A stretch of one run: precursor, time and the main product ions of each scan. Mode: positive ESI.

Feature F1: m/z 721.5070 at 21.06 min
703.7341 = 100; 597.5239 = 76; 370.0213 = 57; 685.9567 = 50; 578.6245 = 43; 601.6487 = 41; 663.5316 = 39; 392.0400 = 36; 424.4808 = 33; 402.0411 = 31; 596.5450 = 22; 647.4795 = 16; 357.2049 = 16; 567.4530 = 13

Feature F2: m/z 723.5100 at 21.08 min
664.4542 = 100; 663.5195 = 53; 705.3972 = 39; 706.4110 = 29; 599.5717 = 24; 607.4855 = 10; 598.6245 = 9; 625.6335 = 8; 608.4591 = 6; 662.5967 = 6

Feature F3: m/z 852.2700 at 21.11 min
373.0301 = 100; 447.0387 = 81; 356.9894 = 66; 371.0873 = 52; 356.0649 = 45; 431.0096 = 43; 448.9838 = 40; 372.0269 = 39; 375.0726 = 38; 354.9854 = 38; 448.0540 = 35; 792.3901 = 35; 374.1084 = 34; 342.9355 = 29

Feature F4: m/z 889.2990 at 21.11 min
503.3329 = 100; 604.2754 = 94; 502.3295 = 78; 506.3614 = 57; 507.3637 = 55; 603.2699 = 52; 184.0733 = 39; 608.3048 = 30; 605.2786 = 29; 504.3379 = 24; 285.0159 = 21; 325.0459 = 19; 607.3067 = 16; 604.5452 = 16

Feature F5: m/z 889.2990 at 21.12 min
604.2711 = 100; 507.3549 = 78; 506.3687 = 50; 603.2316 = 48; 605.2712 = 28; 828.6125 = 20; 829.6161 = 18; 608.3049 = 16; 503.3307 = 14; 502.3968 = 13; 508.4078 = 11; 607.3601 = 8; 870.8729 = 7; 831.6022 = 7

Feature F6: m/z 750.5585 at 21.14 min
184.0735 = 100; 551.3291 = 38; 607.3927 = 26; 146.9820 = 24; 185.0771 = 22; 495.2677 = 21; 626.5208 = 9; 663.4559 = 7; 186.0779 = 6; 604.5359 = 5; 387.2879 = 5; 625.5161 = 4

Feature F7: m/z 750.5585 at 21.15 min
663.3432 = 100; 626.4585 = 36; 625.4551 = 30; 183.9527 = 21; 607.2722 = 12; 390.2306 = 8; 185.0066 = 5; 364.1533 = 5

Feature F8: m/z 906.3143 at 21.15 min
355.0703 = 100; 341.0178 = 57; 281.0511 = 48; 285.0099 = 26; 266.9994 = 23; 359.0288 = 22; 221.0841 = 21; 149.0453 = 18; 299.0615 = 17; 729.9249 = 15; 223.0635 = 13; 147.0663 = 13; 207.0331 = 10; 595.9382 = 8

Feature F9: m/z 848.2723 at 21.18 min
355.0704 = 100; 184.0736 = 99; 341.0182 = 41; 281.0514 = 34; 266.9993 = 22; 285.0094 = 20; 359.0291 = 17; 299.0618 = 13; 223.0637 = 12; 429.0868 = 9; 149.0449 = 7; 225.0423 = 6; 207.0324 = 6; 147.0661 = 5

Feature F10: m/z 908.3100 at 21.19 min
355.0250 = 100; 817.1366 = 85; 356.9722 = 59; 355.9963 = 49; 816.2418 = 30; 505.0976 = 28; 429.0192 = 23; 431.0558 = 22; 280.9654 = 21; 504.0585 = 20; 445.0922 = 19; 848.3299 = 18; 503.0208 = 17; 579.0883 = 14

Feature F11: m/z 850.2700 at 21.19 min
184.0736 = 100; 355.0707 = 63; 357.0682 = 33; 281.0518 = 25; 356.0696 = 25; 285.0088 = 18; 341.0162 = 18; 266.9978 = 15; 359.0291 = 9; 697.5132 = 7; 492.4847 = 6; 268.0026 = 6; 454.1493 = 6; 493.0150 = 6

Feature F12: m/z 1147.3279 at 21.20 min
1113.1219 = 100; 355.0646 = 27; 1111.9463 = 21; 503.0515 = 15; 788.9315 = 12; 706.2911 = 12; 250.9577 = 11; 281.0838 = 9; 340.9797 = 9; 430.8600 = 9; 817.6728 = 8; 1109.9812 = 8; 503.9022 = 7; 429.9977 = 7

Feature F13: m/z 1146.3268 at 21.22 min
1112.2107 = 100; 429.0645 = 41; 355.1671 = 31; 430.1296 = 21; 1110.7905 = 19; 503.9724 = 14; 503.1639 = 14; 1088.9424 = 11; 281.0604 = 11; 806.2803 = 10; 341.3606 = 8; 299.0564 = 8; 445.0550 = 7; 266.9855 = 7

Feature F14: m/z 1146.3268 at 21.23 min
1111.1565 = 100; 428.9325 = 74; 355.0536 = 64; 1110.4775 = 55; 503.0475 = 49; 340.9527 = 27; 444.9662 = 21; 281.0111 = 17; 371.1290 = 14; 266.9424 = 11; 526.3483 = 9; 325.0957 = 8; 1094.4785 = 8; 809.6984 = 8

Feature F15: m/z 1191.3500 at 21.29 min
785.2480 = 100; 819.2823 = 55; 785.9252 = 52; 910.6121 = 26; 1130.8599 = 21; 604.7086 = 15; 793.1292 = 15; 786.5541 = 14; 464.2270 = 14; 1182.5791 = 14; 1175.2473 = 11; 907.7224 = 11; 878.8080 = 7; 906.8570 = 7

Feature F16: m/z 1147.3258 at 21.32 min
1113.7760 = 100; 354.8554 = 46; 864.1205 = 36; 1114.3794 = 24; 430.0566 = 21; 373.0696 = 19; 340.9858 = 17; 504.1139 = 17; 372.1113 = 15; 445.2091 = 14; 429.0257 = 12; 283.9788 = 12; 653.3690 = 12; 357.0073 = 9

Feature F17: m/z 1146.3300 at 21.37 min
1111.1902 = 100; 355.0878 = 87; 429.0352 = 62; 1110.5115 = 25; 281.1197 = 20; 341.0366 = 10; 1109.5616 = 9; 371.2354 = 8; 445.1814 = 8; 503.1042 = 8; 1095.1296 = 7; 267.0892 = 7; 860.3945 = 7; 772.1627 = 6

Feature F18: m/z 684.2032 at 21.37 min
341.0186 = 100; 355.0708 = 48; 359.0291 = 44; 221.0850 = 42; 429.0896 = 24; 149.0452 = 22; 281.0517 = 20; 225.0435 = 20; 400.9857 = 15; 207.0329 = 15; 147.0660 = 14; 285.0102 = 13; 266.9997 = 13; 239.0954 = 8

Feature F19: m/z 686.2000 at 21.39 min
341.0182 = 100; 343.0159 = 100; 221.0846 = 66; 342.0184 = 59; 357.0683 = 47; 355.0704 = 47; 359.0286 = 44; 149.0450 = 42; 361.0266 = 39; 431.0875 = 31; 356.0709 = 29; 360.0291 = 27; 225.0434 = 27; 147.0659 = 25

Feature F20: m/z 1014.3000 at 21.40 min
965.1799 = 100; 431.0692 = 57; 355.1912 = 54; 430.1932 = 52; 429.0358 = 49; 505.1712 = 46; 281.0838 = 40; 357.0676 = 31; 503.1756 = 28; 504.2746 = 27; 979.2461 = 25; 371.1273 = 24; 356.1539 = 20; 963.9599 = 20

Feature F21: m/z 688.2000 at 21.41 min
343.0156 = 100; 357.0681 = 59; 361.0262 = 45; 344.0157 = 44; 342.0180 = 42; 221.0845 = 39; 345.0138 = 37; 431.0876 = 33; 341.0179 = 32; 223.0807 = 32; 149.0449 = 25; 359.0619 = 25; 358.0679 = 24; 356.0704 = 24

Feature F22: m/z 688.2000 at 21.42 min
431.1051 = 100; 433.0800 = 76; 432.1013 = 59; 430.1189 = 27; 343.0216 = 19; 357.0686 = 18; 429.0663 = 15; 359.0901 = 12; 358.0851 = 10; 345.0689 = 9; 356.0763 = 8; 342.0512 = 6; 355.0462 = 6; 344.0509 = 6

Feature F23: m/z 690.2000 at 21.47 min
433.0406 = 100; 434.0208 = 49; 432.0467 = 48; 435.0334 = 48; 431.0486 = 42; 359.0243 = 19; 345.0473 = 16; 357.0296 = 15; 358.0261 = 12; 343.0567 = 10; 430.0901 = 9; 343.9926 = 8; 361.0295 = 6; 360.0288 = 5

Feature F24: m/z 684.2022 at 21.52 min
341.0181 = 100; 355.0703 = 55; 359.0286 = 45; 221.0846 = 40; 429.0888 = 34; 281.0513 = 18; 149.0450 = 18; 225.0432 = 17; 400.9850 = 15; 147.0658 = 13; 207.0326 = 13; 285.0097 = 12; 266.9994 = 11; 299.0620 = 7

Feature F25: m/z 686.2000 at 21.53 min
343.0157 = 100; 341.0180 = 92; 221.0847 = 60; 357.0681 = 56; 342.0185 = 52; 355.0701 = 50; 361.0266 = 45; 431.0879 = 40; 359.0285 = 37; 149.0451 = 35; 356.0708 = 29; 225.0437 = 25; 281.0513 = 25; 147.0657 = 23

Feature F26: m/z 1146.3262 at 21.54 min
1112.3523 = 100; 1111.6895 = 70; 282.0945 = 45; 429.5173 = 44; 342.0343 = 41; 341.0341 = 37; 1131.0410 = 23; 1089.9434 = 22; 1088.7916 = 20; 738.5015 = 19; 614.5807 = 18; 1110.8641 = 17; 356.1547 = 16; 831.6963 = 15

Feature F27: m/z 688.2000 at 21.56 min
343.0155 = 100; 357.0679 = 52; 361.0258 = 46; 221.0843 = 43; 344.0156 = 43; 345.0141 = 41; 342.0184 = 34; 341.0181 = 31; 431.0867 = 30; 223.0806 = 28; 433.0845 = 26; 149.0450 = 24; 359.0632 = 21; 358.0687 = 21

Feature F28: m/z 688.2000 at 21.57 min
431.0844 = 100; 433.0798 = 90; 432.0899 = 57; 430.1109 = 25; 357.0831 = 21; 343.0394 = 17; 429.0950 = 16; 359.0976 = 11; 356.0995 = 11; 358.1636 = 10; 344.1550 = 9; 345.1317 = 8; 342.0261 = 7; 355.0658 = 6

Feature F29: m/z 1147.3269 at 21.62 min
1089.6475 = 100; 1114.0997 = 65; 356.0468 = 59; 775.6801 = 54; 865.5660 = 54; 1064.6093 = 48; 357.1724 = 42; 506.5378 = 40; 1076.1149 = 40; 834.3228 = 36; 1132.6112 = 34; 355.0655 = 33; 1131.1017 = 30; 588.4649 = 30

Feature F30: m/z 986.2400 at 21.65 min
901.7190 = 100; 357.0607 = 71; 446.2346 = 51; 355.2768 = 49; 373.1070 = 47; 926.7128 = 47; 967.7896 = 46; 520.0745 = 43; 343.0289 = 41; 822.5217 = 40; 901.0059 = 39; 447.1989 = 37; 975.0693 = 33; 372.1500 = 33

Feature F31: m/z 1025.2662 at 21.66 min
1007.9440 = 100; 937.7393 = 47; 963.5739 = 42; 941.4362 = 39; 283.2054 = 37; 924.5842 = 35; 822.4954 = 34; 311.3194 = 32; 834.5080 = 31; 938.7930 = 30; 739.5959 = 28; 476.3825 = 27; 741.1119 = 27; 593.2097 = 27

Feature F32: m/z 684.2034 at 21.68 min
341.0181 = 100; 355.0703 = 55; 359.0286 = 44; 221.0846 = 41; 429.0888 = 33; 281.0512 = 18; 149.0450 = 18; 225.0432 = 17; 400.9853 = 15; 207.0326 = 13; 147.0658 = 12; 266.9993 = 11; 285.0099 = 10; 239.0952 = 9

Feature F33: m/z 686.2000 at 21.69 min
343.0157 = 100; 341.0183 = 95; 221.0847 = 64; 357.0679 = 56; 361.0261 = 51; 342.0185 = 51; 355.0700 = 49; 431.0873 = 41; 359.0284 = 39; 149.0449 = 37; 281.0511 = 28; 356.0712 = 27; 225.0432 = 25; 360.0286 = 25

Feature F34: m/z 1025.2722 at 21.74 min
940.4659 = 100; 1006.9567 = 55; 939.4221 = 35; 311.3775 = 25; 719.6450 = 24; 937.0496 = 24; 555.3727 = 24; 923.3458 = 21; 889.6343 = 20; 828.6796 = 20; 717.7805 = 20; 895.3951 = 19; 823.9476 = 18; 533.5272 = 18

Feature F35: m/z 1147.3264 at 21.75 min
492.3690 = 100; 493.3994 = 62; 864.3352 = 42; 1104.0247 = 32; 1059.9365 = 29; 1089.6119 = 27; 1088.8026 = 26; 1129.7141 = 24; 1113.0394 = 22; 579.1503 = 21; 1032.5159 = 21; 906.8558 = 18; 1001.8187 = 18; 1090.5273 = 18

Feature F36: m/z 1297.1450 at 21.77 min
1262.8923 = 100; 1248.9600 = 27; 1174.9055 = 22; 1264.8485 = 16

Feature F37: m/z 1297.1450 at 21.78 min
1261.8301 = 100; 1247.9674 = 28; 1173.8120 = 26; 1263.7625 = 13; 1159.8325 = 4

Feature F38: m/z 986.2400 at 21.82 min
371.1533 = 100; 879.1248 = 85; 357.2151 = 82; 967.8357 = 72; 669.7458 = 71; 356.0520 = 47; 926.6063 = 35; 861.4119 = 35; 401.1266 = 34; 942.2554 = 33; 969.6217 = 31; 968.9644 = 30; 925.8873 = 28; 877.6394 = 26

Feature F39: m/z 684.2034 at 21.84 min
341.0184 = 100; 355.0706 = 57; 359.0289 = 44; 221.0848 = 40; 429.0892 = 34; 149.0452 = 21; 281.0514 = 17; 225.0433 = 17; 400.9854 = 15; 207.0327 = 13; 147.0659 = 13; 266.9994 = 11; 285.0101 = 11; 239.0952 = 8

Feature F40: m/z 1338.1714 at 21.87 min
1278.5613 = 100; 1250.8778 = 43; 1321.8829 = 43; 819.6549 = 41; 1042.1162 = 41; 355.1017 = 40; 1056.5195 = 39; 891.2090 = 34; 1106.7185 = 32; 1320.8590 = 30; 1177.1183 = 27; 1181.7261 = 26; 792.3738 = 24; 1054.3346 = 24

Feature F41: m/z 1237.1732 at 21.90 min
1188.9427 = 100; 1202.8694 = 94; 1100.8848 = 63; 1114.9144 = 40; 1204.8834 = 32; 1188.2622 = 11; 1026.8790 = 10; 1221.0996 = 7; 1099.6130 = 6; 1131.0710 = 5; 1203.6273 = 4

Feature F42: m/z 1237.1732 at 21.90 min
1201.8623 = 100; 1187.9523 = 95; 1099.9337 = 57; 1113.9554 = 32; 1203.8790 = 28; 1187.3185 = 14; 1025.9467 = 11; 1099.0540 = 9; 1220.0947 = 8; 1011.8757 = 7; 1202.6349 = 5; 1112.9497 = 4; 1129.8446 = 4

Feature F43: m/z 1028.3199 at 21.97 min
429.1401 = 100; 965.0840 = 68; 431.0340 = 61; 964.1403 = 55; 429.9688 = 55; 502.9482 = 50; 504.0759 = 44; 504.9788 = 35; 281.0373 = 30; 355.0140 = 27; 340.9287 = 26; 342.8928 = 23; 356.0747 = 22; 324.9997 = 20

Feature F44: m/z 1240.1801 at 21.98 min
1190.8759 = 100; 1204.9800 = 60; 1102.8909 = 41; 1117.0271 = 31; 1206.8790 = 29; 1102.0304 = 9; 1223.0931 = 8; 1028.9731 = 8; 1203.9388 = 6; 1116.0109 = 5; 1133.0419 = 4

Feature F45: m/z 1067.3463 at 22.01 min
1050.6885 = 100; 980.0858 = 84; 1008.6343 = 67; 793.0291 = 32; 806.4051 = 31; 886.5707 = 29; 1022.1592 = 22; 1043.5682 = 21; 906.0168 = 21; 635.3801 = 18; 981.8247 = 18; 818.4255 = 17; 881.6362 = 16; 949.4619 = 16

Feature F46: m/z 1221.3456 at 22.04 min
1187.1234 = 100; 1186.2030 = 27; 428.9895 = 26; 354.9702 = 15; 504.1854 = 14; 429.9880 = 14; 430.9659 = 14; 505.0923 = 13; 280.9108 = 13; 357.0024 = 11; 1170.2753 = 11; 324.9114 = 11; 503.1169 = 8; 356.0497 = 8

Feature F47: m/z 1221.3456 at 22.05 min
1186.0566 = 100; 355.1177 = 29; 429.0219 = 27; 341.0083 = 19; 430.1204 = 18; 504.1390 = 16; 280.9781 = 16; 503.0283 = 14; 1184.5957 = 12; 778.6449 = 11; 356.0992 = 10; 446.0744 = 9; 1169.1133 = 7; 282.0484 = 7

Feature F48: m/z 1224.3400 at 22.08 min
1189.1196 = 100; 1188.2416 = 35; 431.3391 = 30; 355.0662 = 18; 343.1895 = 16; 521.1487 = 16; 505.0673 = 13; 507.2104 = 13; 430.0766 = 12; 935.9830 = 11; 819.1588 = 11; 831.1036 = 11; 341.0893 = 10; 250.0130 = 9

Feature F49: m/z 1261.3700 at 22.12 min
1173.0060 = 100; 1085.0056 = 42; 606.6285 = 23; 1010.8329 = 17; 815.6254 = 16; 876.9731 = 12; 1201.1487 = 11; 927.8849 = 9; 900.6272 = 7; 1202.7266 = 6; 812.6339 = 5; 951.0426 = 5; 574.3278 = 4

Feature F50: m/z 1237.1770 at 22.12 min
1188.8431 = 100; 1130.9152 = 63; 1100.9635 = 56; 1114.8828 = 56; 1202.9368 = 35; 1220.8914 = 31; 1204.8662 = 26; 1099.9583 = 11; 1027.1117 = 9; 1130.0238 = 8; 1114.2157 = 7; 1201.8582 = 5; 1026.3003 = 5; 924.5389 = 5

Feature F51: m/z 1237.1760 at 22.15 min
1188.1313 = 100; 1099.9498 = 53; 1202.0427 = 52; 1130.0507 = 48; 1113.9930 = 41; 1219.9851 = 25; 1204.0664 = 19; 1025.9528 = 12; 1129.1764 = 12; 1187.2952 = 10; 1098.9485 = 9; 1113.2241 = 8; 830.8848 = 7; 831.8049 = 6

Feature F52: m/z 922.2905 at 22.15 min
355.0703 = 100; 341.0181 = 49; 281.0513 = 34; 285.0098 = 27; 266.9995 = 25; 359.0285 = 23; 299.0619 = 15; 223.0638 = 11; 149.0450 = 10; 429.0886 = 9; 225.0434 = 7; 207.0326 = 7; 147.0658 = 6

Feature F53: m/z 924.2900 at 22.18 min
355.0702 = 100; 341.0179 = 65; 357.0678 = 63; 281.0511 = 60; 356.0701 = 57; 266.9994 = 39; 285.0097 = 34; 343.0168 = 28; 342.0190 = 22; 149.0457 = 20; 359.0313 = 20; 223.0646 = 18; 299.0627 = 15; 225.0434 = 15

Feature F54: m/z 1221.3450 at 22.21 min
1187.0302 = 100; 429.0976 = 29; 355.0341 = 26; 281.1483 = 16; 817.5054 = 13; 503.0443 = 13; 371.2037 = 13; 1185.3059 = 10; 1183.8330 = 10; 830.6881 = 9; 585.6783 = 9; 504.2308 = 8; 341.0324 = 8; 343.0484 = 7

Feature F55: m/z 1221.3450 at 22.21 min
1186.0227 = 100; 428.8947 = 31; 355.0655 = 24; 430.0495 = 20; 503.1293 = 17; 445.0050 = 16; 1189.0469 = 12; 1184.6257 = 11; 285.1043 = 10; 1072.7657 = 10; 340.9734 = 10; 372.0555 = 9; 282.1031 = 7; 1169.7593 = 7

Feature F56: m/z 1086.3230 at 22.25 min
354.9981 = 100; 1037.9730 = 94; 1054.0522 = 75; 429.0951 = 67; 356.0800 = 60; 504.0500 = 46; 430.1240 = 40; 1052.2733 = 38; 1070.1329 = 29; 503.0201 = 29; 281.0712 = 28; 341.0766 = 23; 267.0328 = 15; 966.0538 = 15

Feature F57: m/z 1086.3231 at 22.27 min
1052.9586 = 100; 355.0370 = 84; 1069.0382 = 55; 1037.2697 = 54; 503.0557 = 49; 429.0663 = 47; 281.0204 = 28; 965.0776 = 22; 1051.1953 = 19; 341.0137 = 17; 445.0427 = 12; 1036.3152 = 12; 371.1184 = 12; 576.9866 = 10

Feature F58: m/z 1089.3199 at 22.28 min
1055.8822 = 100; 1072.0216 = 42; 1040.1831 = 34; 354.9617 = 24; 967.9203 = 19; 1054.3105 = 18; 356.9646 = 16; 1039.3798 = 16; 356.0546 = 14; 430.0520 = 12; 431.0561 = 11; 428.9420 = 10; 503.0280 = 10; 358.1185 = 9

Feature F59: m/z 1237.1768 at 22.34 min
1189.0697 = 100; 1100.9115 = 63; 1205.1210 = 50; 1221.0229 = 42; 1114.8975 = 35; 832.1719 = 31; 1203.1638 = 20; 1027.0333 = 16; 1202.5054 = 11; 1204.2738 = 10; 923.6730 = 9; 1130.7676 = 8; 833.1884 = 6; 830.6412 = 5

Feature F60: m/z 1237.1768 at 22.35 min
1188.1003 = 100; 1203.9266 = 69; 1099.9703 = 64; 1219.9447 = 56; 1114.1246 = 44; 830.9907 = 32; 1202.0127 = 28; 832.0161 = 20; 1187.2930 = 19; 1099.2505 = 19; 1011.9532 = 13; 1130.0848 = 13; 1113.4027 = 12; 1025.9371 = 7

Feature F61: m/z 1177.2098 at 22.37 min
1143.0668 = 100; 1128.9484 = 46; 1040.8932 = 38; 1161.1071 = 30; 1055.0931 = 20; 1144.9257 = 18; 966.8464 = 17; 1142.3392 = 15; 952.8798 = 6

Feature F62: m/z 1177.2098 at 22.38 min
1141.8918 = 100; 1127.9471 = 49; 1039.9443 = 36; 1159.9562 = 31; 1054.0663 = 26; 966.0800 = 17; 1144.1152 = 16; 951.8656 = 14; 1039.0787 = 8; 1053.0374 = 4; 965.1292 = 4

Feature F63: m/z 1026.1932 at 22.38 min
729.9243 = 100; 149.0450 = 80; 221.0848 = 57; 147.0658 = 50; 728.9219 = 48; 595.9370 = 44; 400.9854 = 32; 655.9038 = 29; 534.9718 = 28; 460.9523 = 27; 594.9370 = 26; 535.9715 = 26; 281.0519 = 22; 743.9740 = 21

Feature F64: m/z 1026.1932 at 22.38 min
993.9852 = 100; 905.9696 = 32; 993.1011 = 12; 1010.0132 = 10; 905.0780 = 7

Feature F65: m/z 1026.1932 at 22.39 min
728.9235 = 100; 149.0450 = 54; 594.9370 = 52; 221.0846 = 49; 460.9520 = 35; 534.9703 = 35; 147.0657 = 35; 400.9847 = 30; 654.9044 = 30; 742.9750 = 26; 281.0511 = 23; 668.9556 = 17; 341.0179 = 17; 608.9886 = 15

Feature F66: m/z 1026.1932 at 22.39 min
992.9096 = 100; 904.9026 = 36; 1008.9231 = 11; 830.9099 = 4; 816.8672 = 4

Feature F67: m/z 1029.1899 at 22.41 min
731.9205 = 100; 149.0449 = 81; 221.0850 = 61; 730.9236 = 57; 147.0658 = 53; 729.9217 = 42; 657.9039 = 36; 596.9347 = 35; 597.9363 = 29; 535.9727 = 29; 595.9406 = 29; 281.0511 = 27; 656.9022 = 27; 745.9764 = 24

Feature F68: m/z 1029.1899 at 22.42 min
996.0574 = 100; 908.0388 = 28; 1012.0861 = 12; 907.1592 = 8; 994.9397 = 7

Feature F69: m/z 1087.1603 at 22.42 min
1054.9546 = 100; 1070.8506 = 73; 966.9972 = 33; 1054.1000 = 9; 965.9988 = 8; 1039.0907 = 5; 1053.0619 = 4

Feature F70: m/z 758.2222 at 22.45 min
281.0515 = 100; 341.0186 = 66; 149.0452 = 47; 221.0849 = 45; 415.0373 = 43; 184.0737 = 42; 299.0622 = 42; 355.0707 = 35; 282.0519 = 30; 147.0660 = 29; 359.0290 = 29; 342.0188 = 27; 416.0377 = 23; 225.0434 = 19

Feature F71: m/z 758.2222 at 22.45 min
281.0522 = 100; 503.0432 = 97; 429.0464 = 60; 341.0240 = 20; 355.0701 = 17; 299.0165 = 14; 415.0282 = 11; 221.0647 = 5

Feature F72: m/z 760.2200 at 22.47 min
281.0511 = 100; 149.0450 = 58; 341.0180 = 52; 221.0847 = 51; 283.0483 = 45; 343.0156 = 44; 299.0617 = 44; 417.0351 = 41; 147.0658 = 38; 282.0515 = 38; 184.0734 = 32; 342.0183 = 31; 355.0702 = 30; 415.0366 = 29

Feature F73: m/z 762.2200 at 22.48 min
184.0735 = 100; 283.0486 = 64; 343.0156 = 53; 149.0451 = 51; 281.0510 = 51; 282.0520 = 38; 417.0356 = 38; 221.0845 = 32; 147.0657 = 32; 301.0587 = 28; 341.0181 = 27; 357.0681 = 25; 342.0186 = 23; 223.0812 = 22

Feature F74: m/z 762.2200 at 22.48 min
283.0528 = 100; 505.0854 = 85; 281.0497 = 71; 507.0762 = 68; 506.0726 = 59; 431.1080 = 56; 282.0648 = 53; 184.0435 = 33; 432.0753 = 30; 284.1288 = 28; 433.0449 = 27; 504.1371 = 26; 430.0813 = 21; 343.0573 = 17

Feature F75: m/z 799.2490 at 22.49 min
184.0214 = 100; 739.4519 = 14; 769.2773 = 8; 740.5941 = 6; 781.9733 = 5; 185.0617 = 4

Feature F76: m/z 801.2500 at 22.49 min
184.0735 = 100; 185.0769 = 14; 124.9996 = 5

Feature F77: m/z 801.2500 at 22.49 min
184.0390 = 100; 782.7005 = 26; 185.1652 = 26; 783.7123 = 19; 741.5248 = 15; 770.8230 = 13; 757.5869 = 11; 758.4753 = 9; 786.6550 = 8; 773.5785 = 8; 677.5793 = 7; 659.6429 = 6; 676.6953 = 6; 771.6848 = 5

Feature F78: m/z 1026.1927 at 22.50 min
728.9236 = 100; 149.0451 = 52; 221.0846 = 52; 594.9379 = 50; 147.0659 = 36; 534.9709 = 33; 460.9522 = 30; 654.9039 = 29; 400.9846 = 28; 281.0510 = 22; 742.9758 = 22; 341.0178 = 19; 668.9564 = 17; 608.9905 = 15

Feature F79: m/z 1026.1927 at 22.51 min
992.9489 = 100; 904.9155 = 41; 1008.9598 = 15; 816.9037 = 5; 831.0529 = 5

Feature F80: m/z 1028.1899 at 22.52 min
730.9214 = 100; 149.0448 = 72; 221.0848 = 50; 147.0658 = 41; 656.9029 = 31; 596.9363 = 29; 729.9288 = 25; 400.9842 = 24; 744.9763 = 22; 281.0510 = 20; 536.9709 = 20; 594.9327 = 18; 728.9272 = 17; 462.9509 = 16

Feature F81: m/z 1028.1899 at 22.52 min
995.0312 = 100; 906.9911 = 34; 1010.9111 = 16; 994.1902 = 14; 906.0328 = 5

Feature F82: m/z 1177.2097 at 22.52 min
1143.1920 = 100; 1041.0759 = 96; 1129.0851 = 66; 967.0848 = 29; 1161.0145 = 23; 1070.9717 = 20; 952.9828 = 19; 1055.1218 = 19; 1040.3630 = 16; 966.1738 = 16; 1145.0322 = 15; 1142.5309 = 14; 1054.0173 = 6; 951.9229 = 5

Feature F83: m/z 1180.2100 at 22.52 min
1144.8787 = 100; 1130.9471 = 58; 1042.8820 = 50; 1162.8300 = 17; 968.9070 = 16; 1146.8013 = 15; 1072.6017 = 12; 1042.0167 = 11; 954.8856 = 10; 1056.9084 = 8; 1129.9642 = 8; 1056.2949 = 7; 967.9356 = 6; 1041.2463 = 6

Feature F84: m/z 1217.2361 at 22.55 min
804.1558 = 100; 1129.0356 = 56; 1157.7871 = 34; 860.0810 = 34; 1186.8179 = 34; 818.4136 = 34; 854.5634 = 31; 781.4315 = 30; 863.9953 = 26; 1155.6455 = 26; 1055.0889 = 24; 771.0027 = 23; 788.3334 = 20; 812.0339 = 17

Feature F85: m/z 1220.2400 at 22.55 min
834.6598 = 100; 1185.2333 = 78; 1135.6389 = 76; 1145.8206 = 70; 859.5745 = 58; 1158.8900 = 58; 1183.6678 = 50; 966.9669 = 50; 1177.6995 = 47; 1132.2029 = 46; 837.5483 = 46; 590.2352 = 44; 1202.0345 = 43; 935.6457 = 43

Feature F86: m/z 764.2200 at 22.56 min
283.0487 = 100; 262.2532 = 70; 343.0162 = 64; 149.0452 = 62; 345.0142 = 52; 284.0494 = 49; 301.0594 = 47; 344.0165 = 46; 184.0737 = 46; 285.0458 = 44; 281.0516 = 44; 223.0813 = 44; 282.0517 = 43; 151.0420 = 42

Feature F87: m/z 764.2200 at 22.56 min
282.9735 = 100; 507.0149 = 92; 508.0134 = 62; 506.0136 = 56; 283.9916 = 52; 432.9812 = 49; 284.9776 = 45; 281.9720 = 43; 505.0215 = 39; 431.9987 = 38; 280.9653 = 38; 508.9918 = 37; 431.0179 = 34; 433.9910 = 27

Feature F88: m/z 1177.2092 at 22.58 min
1142.0142 = 100; 1040.0054 = 49; 1127.9319 = 46; 1054.0906 = 14; 1069.6654 = 12; 966.0815 = 12; 1126.9835 = 12; 1140.8088 = 11; 1159.9724 = 10; 951.9614 = 10; 1144.1147 = 8; 1039.0331 = 7; 965.0273 = 5; 817.9741 = 5

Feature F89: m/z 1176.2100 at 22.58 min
1141.0470 = 100; 1038.8300 = 51; 1126.8528 = 36; 1140.4180 = 30; 1052.9093 = 26; 964.9065 = 18; 1158.7479 = 15; 950.7403 = 11; 1069.0413 = 9; 1143.0316 = 9

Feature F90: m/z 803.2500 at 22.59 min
184.0141 = 100; 784.7365 = 20; 759.4020 = 17; 185.0879 = 14; 743.6118 = 11; 357.1033 = 10; 699.5454 = 8; 785.8507 = 8; 186.0900 = 7; 760.5873 = 7; 773.0029 = 6; 714.8315 = 6; 375.1177 = 6; 774.8656 = 6

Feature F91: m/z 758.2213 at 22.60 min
281.0514 = 100; 341.0183 = 75; 415.0371 = 52; 221.0848 = 45; 299.0621 = 43; 149.0451 = 41; 355.0705 = 40; 359.0288 = 30; 147.0659 = 26; 225.0433 = 19; 207.0327 = 14; 326.9661 = 13; 429.0892 = 13; 344.9769 = 9

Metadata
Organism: Homo sapiens
Acquired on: LTQ Velos ETD
Preparation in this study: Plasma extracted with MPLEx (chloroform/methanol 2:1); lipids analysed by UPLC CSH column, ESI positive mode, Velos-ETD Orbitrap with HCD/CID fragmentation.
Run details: clinical group: undiagnosed disease network participant (proband or relative); material: blood plasma; method: LC-MS/MS lipidomics, positive mode
Title: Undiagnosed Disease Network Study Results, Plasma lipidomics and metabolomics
